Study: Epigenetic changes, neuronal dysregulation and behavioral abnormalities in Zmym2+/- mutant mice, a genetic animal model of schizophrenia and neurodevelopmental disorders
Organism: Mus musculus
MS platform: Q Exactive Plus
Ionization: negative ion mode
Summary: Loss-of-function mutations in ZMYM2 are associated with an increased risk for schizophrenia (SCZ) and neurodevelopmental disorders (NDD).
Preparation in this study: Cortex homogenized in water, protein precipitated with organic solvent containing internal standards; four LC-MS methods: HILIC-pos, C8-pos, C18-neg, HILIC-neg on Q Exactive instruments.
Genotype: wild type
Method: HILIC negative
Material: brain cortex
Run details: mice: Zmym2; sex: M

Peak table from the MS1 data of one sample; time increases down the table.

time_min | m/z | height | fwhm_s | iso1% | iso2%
2.79 | 677.333 | 1.1e5 | 4 | - | -
2.79 | 747.521 | 3.5e5 | 3 | 53 | -
2.79 | 283.030 | 2.3e5 | 7 | - | -
2.80 | 528.310 | 1.1e6 | 4 | 31 | 8
2.80 | 464.316 | 3.2e5 | 3 | 31 | -
2.80 | 131.059 | 2.7e5 | 10 | - | -
2.80 | 76.970 | 6.0e5 | 2 | - | -
2.81 | 130.057 | 1.5e5 | 6 | - | -
2.81 | 279.164 | 8.0e5 | 3 | 13 | -
2.81 | 462.300 | 6.6e5 | 4 | 25 | -
2.81 | 299.109 | 2.7e5 | 3 | - | -
2.82 | 502.284 | 2.3e5 | 5 | - | -
2.83 | 90.045 | 3.0e5 | 7 | - | -
2.84 | 436.284 | 5.2e5 | 4 | 28 | -
2.84 | 476.279 | 1.9e5 | 6 | - | -
2.84 | 113.055 | 1.4e5 | 9 | - | -
2.84 | 390.269 | 1.9e5 | 3 | 37 | -
2.84 | 263.132 | 1.2e5 | 4 | - | -
2.84 | 130.067 | 1.2e5 | 3 | - | -
2.85 | 410.238 | 5.6e5 | 3 | 29 | -
2.85 | 392.202 | 3.0e5 | 7 | 17 | -
2.85 | 97.028 | 2.8e5 | 7 | - | -
2.85 | 434.238 | 1.4e5 | 3 | - | -
2.85 | 95.997 | 4.0e5 | 7 | - | -
2.85 | 388.253 | 3.0e5 | 3 | 30 | -
2.86 | 261.132 | 2.9e5 | 5 | - | -
2.86 | 450.263 | 1.9e5 | 5 | 28 | -
2.86 | 168.990 | 1.5e5 | 3 | - | -
2.86 | 97.988 | 1.1e6 | 7 | - | -
2.86 | 363.241 | 1.2e5 | 2 | - | -
2.86 | 94.981 | 5.3e5 | 3 | - | -
2.86 | 149.995 | 2.7e5 | 6 | - | -
2.86 | 279.128 | 1.4e5 | 3 | - | -
2.86 | 182.012 | 1.1e5 | 9 | - | -
2.87 | 265.103 | 2.9e5 | 18 | - | -
2.87 | 362.238 | 5.1e5 | 3 | - | -
2.87 | 95.996 | 3.7e5 | 1 | - | -
2.87 | 98.025 | 1.7e5 | 14 | - | -
2.87 | 305.216 | 1.3e5 | 3 | - | -
2.87 | 250.145 | 1.1e5 | 2 | - | -
2.88 | 130.087 | 9.3e5 | 2 | - | -
2.89 | 170.044 | 1.2e5 | 15 | - | -
2.89 | 451.284 | 4.3e5 | 3 | - | -
2.89 | 127.015 | 1.5e5 | 16 | - | -
2.89 | 435.289 | 7.3e5 | 4 | 30 | -
2.90 | 118.993 | 2.7e5 | 115 | - | -
2.90 | 291.200 | 1.4e5 | 4 | - | -
2.91 | 116.075 | 1.6e5 | 6 | - | -
2.91 | 99.009 | 1.4e5 | 8 | - | -
2.91 | 76.970 | 9.5e5 | 3 | - | -
2.91 | 130.087 | 7.2e5 | 3 | - | -
2.91 | 98.025 | 1.5e5 | 4 | - | -
2.92 | 407.258 | 1.3e6 | 3 | - | -
2.92 | 97.988 | 1.2e6 | 3 | - | -
2.92 | 423.252 | 6.3e5 | 3 | 28 | -
2.92 | 436.166 | 5.9e5 | 8 | - | -
2.92 | 284.117 | 5.6e5 | 19 | - | -
2.92 | 433.274 | 3.5e5 | 3 | 23 | 10
2.92 | 433.297 | 3.2e5 | 30 | - | -
2.92 | 339.201 | 2.8e5 | 4 | 34 | -
2.92 | 449.268 | 2.5e5 | 3 | 23 | -
2.92 | 277.185 | 2.3e5 | 3 | - | -
2.92 | 390.255 | 1.2e5 | 9 | - | -
2.92 | 452.140 | 1.1e5 | 5 | - | -
2.92 | 325.185 | 7.6e5 | 4 | 17 | -
2.93 | 123.057 | 1.4e5 | 3 | - | -
2.93 | 408.261 | 3.2e5 | 3 | - | -
2.93 | 269.088 | 1.1e5 | 6 | - | -
2.93 | 434.300 | 1.1e5 | 10 | - | -
2.93 | 75.009 | 1.6e5 | 5 | - | -
2.93 | 454.110 | 1.4e5 | 5 | - | -
2.94 | 198.075 | 1.3e5 | 5 | - | -
2.94 | 117.069 | 1.2e5 | 4 | - | -
2.94 | 215.040 | 8.7e5 | 9 | - | -
2.94 | 173.018 | 3.1e5 | 9 | - | -
2.94 | 188.021 | 2.0e5 | 11 | - | -
2.94 | 452.110 | 1.9e5 | 6 | - | -
2.94 | 589.218 | 1.7e5 | 6 | - | -
2.94 | 197.029 | 1.2e5 | 8 | - | -
2.95 | 311.169 | 7.8e5 | 4 | - | -
2.95 | 453.106 | 7.8e5 | 5 | - | -
2.95 | 315.104 | 1.6e5 | 4 | - | -
2.95 | 295.122 | 1.5e5 | 5 | - | -
2.95 | 76.970 | 1.0e6 | 2 | - | -
2.96 | 174.955 | 5.4e5 | 12 | - | -
2.96 | 134.000 | 3.5e5 | 76 | 7 | -
2.96 | 122.976 | 2.2e5 | 9 | - | -
2.96 | 97.988 | 1.2e6 | 3 | - | -
2.96 | 312.173 | 1.5e5 | 3 | - | -
2.96 | 267.036 | 1.1e5 | 11 | - | -
2.96 | 281.143 | 6.6e5 | 4 | 12 | 6
2.96 | 94.981 | 6.2e5 | 4 | - | -
2.97 | 76.970 | 1.0e6 | 6 | - | -
2.97 | 188.971 | 2.4e5 | 11 | - | -
2.97 | 116.035 | 1.5e5 | 7 | - | -
2.97 | 112.052 | 1.1e6 | 3 | - | -
2.97 | 174.962 | 1.4e5 | 10 | - | -
2.98 | 173.009 | 1.8e5 | 23 | - | -
2.98 | 285.047 | 4.4e5 | 12 | - | -
2.98 | 297.153 | 3.1e5 | 4 | - | -
